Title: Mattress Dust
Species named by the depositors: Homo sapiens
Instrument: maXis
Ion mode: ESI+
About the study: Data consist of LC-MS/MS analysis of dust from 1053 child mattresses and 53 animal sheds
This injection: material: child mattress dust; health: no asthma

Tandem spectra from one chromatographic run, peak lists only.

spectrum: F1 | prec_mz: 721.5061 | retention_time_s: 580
# mz	RA
721.506	1000
$$$$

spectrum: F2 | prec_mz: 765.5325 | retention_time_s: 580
# mz	RA
765.533	1000
$$$$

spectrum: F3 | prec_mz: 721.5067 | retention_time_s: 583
# mz	RA
721.507	1000
$$$$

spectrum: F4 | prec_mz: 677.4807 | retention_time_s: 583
# mz	RA
177.109	7
674.769	7
675.093	6
677.480	1000
$$$$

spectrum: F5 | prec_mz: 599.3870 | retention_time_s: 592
# mz	RA
144.075	50
177.111	78
333.190	80
599.385	1000
$$$$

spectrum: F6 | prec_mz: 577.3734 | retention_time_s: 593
# mz	RA
133.088	21
144.075	35
177.111	30
188.102	26
463.250	23
569.321	22
575.415	47
577.373	1000
$$$$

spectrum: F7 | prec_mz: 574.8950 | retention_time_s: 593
# mz	RA
133.085	845
177.111	1000
333.186	365
377.214	461
$$$$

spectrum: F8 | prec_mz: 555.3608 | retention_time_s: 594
# mz	RA
133.086	40
144.076	30
166.091	17
177.112	43
333.184	25
334.191	18
377.217	27
555.361	1000
$$$$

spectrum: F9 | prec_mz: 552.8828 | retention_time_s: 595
# mz	RA
133.085	1000
144.074	471
166.089	292
177.110	466
377.216	280
525.287	304
551.351	319
$$$$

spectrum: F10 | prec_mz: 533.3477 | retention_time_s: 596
# mz	RA
133.087	33
144.074	20
166.089	18
177.111	28
333.185	20
377.213	23
421.234	15
531.384	22
533.347	1000
$$$$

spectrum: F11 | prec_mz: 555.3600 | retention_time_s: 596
# mz	RA
377.210	63
413.325	54
515.263	124
516.268	73
555.362	1000
$$$$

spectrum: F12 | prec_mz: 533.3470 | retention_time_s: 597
# mz	RA
133.086	40
144.076	63
177.112	49
289.160	29
377.213	41
531.386	43
533.347	1000
$$$$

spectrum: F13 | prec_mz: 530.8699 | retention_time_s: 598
# mz	RA
177.111	955
449.258	1000
$$$$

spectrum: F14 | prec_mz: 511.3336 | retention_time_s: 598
# mz	RA
133.087	50
144.078	23
166.089	20
177.111	24
188.098	21
221.138	23
333.189	30
377.216	29
509.375	24
511.333	1000
$$$$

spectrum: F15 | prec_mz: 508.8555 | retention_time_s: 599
# mz	RA
133.086	1000
144.075	796
166.090	863
177.109	549
333.188	518
377.209	384
421.245	391
$$$$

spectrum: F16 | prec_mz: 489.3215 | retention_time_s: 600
# mz	RA
133.086	64
144.076	34
166.089	32
177.113	31
333.188	63
367.358	22
368.362	26
377.216	22
413.320	36
421.237	19
463.246	21
481.261	25
486.308	18
487.362	23
489.321	1000
$$$$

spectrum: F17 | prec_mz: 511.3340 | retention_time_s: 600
# mz	RA
133.085	95
144.077	52
177.113	49
333.186	47
511.333	1000
$$$$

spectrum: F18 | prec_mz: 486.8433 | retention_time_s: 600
# mz	RA
133.086	1000
144.077	579
177.110	671
178.112	235
289.164	224
333.188	491
367.356	913
368.357	291
375.195	237
377.217	641
481.264	455
485.341	224
$$$$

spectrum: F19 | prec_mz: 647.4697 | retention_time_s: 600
# mz	RA
647.324	13
647.471	1000
$$$$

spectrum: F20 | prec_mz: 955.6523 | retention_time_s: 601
# mz	RA
951.702	18
952.717	26
955.653	1000
$$$$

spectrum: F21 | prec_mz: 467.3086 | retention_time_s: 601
# mz	RA
133.086	21
144.075	47
166.091	22
167.995	20
333.189	34
377.213	40
421.243	25
437.237	22
467.307	1000
$$$$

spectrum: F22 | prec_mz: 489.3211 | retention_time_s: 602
# mz	RA
133.086	49
144.075	40
177.109	61
367.354	113
368.359	89
377.210	49
413.319	45
481.259	53
487.361	60
489.320	1000
$$$$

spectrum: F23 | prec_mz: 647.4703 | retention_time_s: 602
# mz	RA
647.340	131
647.470	1000
$$$$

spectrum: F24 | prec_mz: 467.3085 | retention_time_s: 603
# mz	RA
133.086	43
144.078	55
166.087	31
167.992	78
421.243	36
437.236	35
467.307	1000
$$$$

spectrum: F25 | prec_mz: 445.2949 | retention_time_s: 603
# mz	RA
133.084	98
177.112	111
442.784	63
443.327	103
445.294	1000
$$$$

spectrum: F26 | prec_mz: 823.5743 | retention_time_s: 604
# mz	RA
823.574	1000
$$$$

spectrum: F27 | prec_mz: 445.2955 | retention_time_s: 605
# mz	RA
133.085	54
144.077	52
333.183	54
445.296	1000
$$$$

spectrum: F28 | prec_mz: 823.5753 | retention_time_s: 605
# mz	RA
819.632	5
823.575	1000
$$$$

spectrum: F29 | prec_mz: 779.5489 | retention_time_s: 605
# mz	RA
184.073	17
779.548	1000
$$$$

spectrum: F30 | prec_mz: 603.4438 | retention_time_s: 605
# mz	RA
483.372	22
603.444	1000
$$$$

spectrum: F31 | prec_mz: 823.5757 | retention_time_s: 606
# mz	RA
133.084	7
823.575	1000
$$$$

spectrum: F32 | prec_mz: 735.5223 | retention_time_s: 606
# mz	RA
133.086	7
184.072	6
221.136	9
735.521	1000
$$$$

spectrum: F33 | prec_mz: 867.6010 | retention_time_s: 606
# mz	RA
133.086	20
867.601	1000
$$$$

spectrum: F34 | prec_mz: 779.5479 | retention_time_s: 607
# mz	RA
779.418	68
779.548	1000
$$$$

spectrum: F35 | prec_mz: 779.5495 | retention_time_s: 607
# mz	RA
779.420	39
779.550	1000
$$$$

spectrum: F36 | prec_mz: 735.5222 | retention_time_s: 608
# mz	RA
177.110	7
184.075	6
735.522	1000
$$$$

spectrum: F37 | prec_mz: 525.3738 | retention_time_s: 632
# mz	RA
481.368	169
482.367	138
523.362	61
525.375	1000
$$$$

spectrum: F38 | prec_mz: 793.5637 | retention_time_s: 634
# mz	RA
133.085	29
793.564	1000
$$$$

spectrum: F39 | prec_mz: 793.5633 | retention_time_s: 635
# mz	RA
793.565	1000
$$$$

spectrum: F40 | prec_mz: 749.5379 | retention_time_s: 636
# mz	RA
749.538	1000
$$$$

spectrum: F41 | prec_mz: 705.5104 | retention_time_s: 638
# mz	RA
184.072	58
309.275	21
705.511	1000
$$$$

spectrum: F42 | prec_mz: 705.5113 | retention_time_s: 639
# mz	RA
184.070	40
219.023	17
309.273	21
703.474	26
705.511	1000
$$$$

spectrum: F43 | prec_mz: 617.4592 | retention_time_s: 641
# mz	RA
615.414	25
617.459	1000
$$$$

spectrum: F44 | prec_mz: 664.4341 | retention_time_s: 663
# mz	RA
133.085	59
177.111	43
221.140	43
283.266	67
309.278	92
311.294	648
312.300	81
661.476	61
662.480	44
662.531	47
664.435	1000
$$$$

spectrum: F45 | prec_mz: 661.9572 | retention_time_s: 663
# mz	RA
133.087	198
177.111	163
188.101	170
221.134	230
311.297	185
659.469	1000
$$$$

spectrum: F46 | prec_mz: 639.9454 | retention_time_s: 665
# mz	RA
133.085	748
144.075	751
166.090	395
177.111	657
283.261	1000
311.297	910
$$$$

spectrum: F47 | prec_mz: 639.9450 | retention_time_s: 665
# mz	RA
133.085	395
144.075	259
177.111	341
188.105	541
215.126	577
283.262	572
311.292	1000
333.192	303
$$$$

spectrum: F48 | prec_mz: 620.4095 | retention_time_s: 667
# mz	RA
133.085	62
144.076	60
166.085	41
177.115	57
377.208	60
618.456	48
620.410	1000
$$$$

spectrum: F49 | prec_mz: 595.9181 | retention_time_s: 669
# mz	RA
133.085	774
144.076	900
166.090	674
177.109	1000
215.125	674
255.230	910
269.247	892
283.259	593
455.241	539
$$$$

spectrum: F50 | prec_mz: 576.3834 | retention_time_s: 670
# mz	RA
133.087	47
177.113	41
221.135	39
576.383	1000
$$$$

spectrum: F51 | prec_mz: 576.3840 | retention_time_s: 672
# mz	RA
333.188	50
576.384	1000
$$$$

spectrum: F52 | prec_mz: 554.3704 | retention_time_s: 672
# mz	RA
144.078	100
177.109	59
551.624	69
554.371	1000
$$$$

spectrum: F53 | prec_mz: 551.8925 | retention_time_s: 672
# mz	RA
133.085	1000
177.111	522
333.187	742
$$$$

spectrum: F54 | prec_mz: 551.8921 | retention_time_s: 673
# mz	RA
133.086	1000
177.112	920
377.214	531
$$$$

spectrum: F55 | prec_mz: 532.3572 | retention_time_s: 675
# mz	RA
133.086	71
144.075	86
166.087	51
188.102	35
377.212	51
525.286	38
532.357	1000
$$$$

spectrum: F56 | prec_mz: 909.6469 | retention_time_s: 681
# mz	RA
909.648	1000
$$$$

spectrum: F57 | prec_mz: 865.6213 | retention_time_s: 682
# mz	RA
865.622	1000
$$$$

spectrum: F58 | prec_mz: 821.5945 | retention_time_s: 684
# mz	RA
133.087	12
821.594	1000
$$$$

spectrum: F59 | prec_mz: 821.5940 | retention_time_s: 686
# mz	RA
817.636	19
821.593	1000
$$$$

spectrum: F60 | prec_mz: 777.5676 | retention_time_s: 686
# mz	RA
133.086	8
184.073	17
777.568	1000
$$$$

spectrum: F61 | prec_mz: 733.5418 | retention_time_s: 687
# mz	RA
184.071	8
309.278	10
731.514	11
733.543	1000
$$$$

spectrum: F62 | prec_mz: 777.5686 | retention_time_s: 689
# mz	RA
133.083	45
184.071	82
777.568	1000
$$$$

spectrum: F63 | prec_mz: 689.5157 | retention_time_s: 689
# mz	RA
687.507	10
689.516	1000
$$$$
